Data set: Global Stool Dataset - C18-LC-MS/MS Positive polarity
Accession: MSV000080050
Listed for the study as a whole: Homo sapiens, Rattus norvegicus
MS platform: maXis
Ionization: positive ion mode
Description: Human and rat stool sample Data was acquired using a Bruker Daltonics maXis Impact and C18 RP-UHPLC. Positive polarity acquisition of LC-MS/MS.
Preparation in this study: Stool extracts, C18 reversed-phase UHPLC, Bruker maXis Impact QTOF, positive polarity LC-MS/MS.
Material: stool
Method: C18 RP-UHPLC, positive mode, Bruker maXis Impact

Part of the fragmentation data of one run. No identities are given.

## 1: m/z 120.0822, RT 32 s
质荷比  相对强度
91.054  16
92.058  12
102.046  13
103.053  100
104.056  18
117.058  6
118.063  24
120.080  25

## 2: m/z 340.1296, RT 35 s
质荷比  相对强度
107.048  34
114.036  13
122.059  7
126.035  6
128.052  7
133.027  6
143.062  9
160.040  31
163.085  11
174.056  6
189.067  100
190.070  9
305.093  8
323.103  11

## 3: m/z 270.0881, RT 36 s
质荷比  相对强度
96.044  12
107.051  5
120.083  5
125.005  13
130.056  7
134.056  5
140.015  100
141.017  11
149.003  8
166.030  18
182.025  6
183.149  5
198.101  6
208.041  13

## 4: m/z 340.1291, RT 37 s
质荷比  相对强度
107.048  37
114.036  14
122.059  6
126.035  8
128.051  6
136.074  7
143.062  10
160.041  41
163.084  11
189.067  100
190.070  9
191.075  6
305.094  9
323.102  13

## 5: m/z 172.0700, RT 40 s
质荷比  相对强度
98.047  5
107.048  10
110.069  7
111.042  14
112.042  5
113.031  6
118.108  5
128.044  100
129.048  12
133.027  6
136.071  6
137.000  7
163.085  6
172.072  9

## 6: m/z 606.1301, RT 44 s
质荷比  相对强度
160.041  74
190.048  26
217.057  83
241.027  62
275.068  30
309.051  100
311.066  34
319.028  27
323.100  29
332.051  29
349.081  90
402.076  28
430.068  34
440.056  30

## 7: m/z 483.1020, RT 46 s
质荷比  相对强度
114.036  28
134.057  39
160.040  100
162.053  29
187.048  28
189.065  41
190.037  22
190.067  19
217.058  50
243.038  31
255.042  39
323.084  21
331.074  21
349.082  41

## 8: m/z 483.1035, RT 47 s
质荷比  相对强度
114.037  51
120.078  25
133.024  34
160.040  100
161.071  25
162.052  42
187.052  29
189.065  50
217.057  71
243.048  51
255.038  45
323.078  32
323.104  27
349.080  59

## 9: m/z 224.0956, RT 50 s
质荷比  相对强度
103.050  18
107.053  22
108.069  28
120.077  100
125.003  21
133.046  19
135.037  25
135.092  27
148.075  41
149.074  27
166.085  19
185.081  69
186.087  83
187.088  18

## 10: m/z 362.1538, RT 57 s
质荷比  相对强度
114.034  20
130.046  14
132.101  18
136.072  21
143.043  21
155.117  14
158.044  14
159.090  14
185.054  56
188.071  21
201.121  100
213.054  18
231.057  29
247.125  37

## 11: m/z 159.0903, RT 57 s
质荷比  相对强度
94.041  72
95.044  12
97.010  14
97.074  8
100.021  12
115.054  7
117.059  8
125.005  9
126.012  18
131.063  100
132.043  7
132.071  11
133.059  12
134.053  6

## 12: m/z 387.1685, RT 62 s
质荷比  相对强度
116.069  17
125.004  75
130.055  47
138.093  17
159.059  16
176.048  100
181.078  15
191.114  16
224.095  34
230.056  29
263.138  30
270.090  37
279.114  25
315.147  47
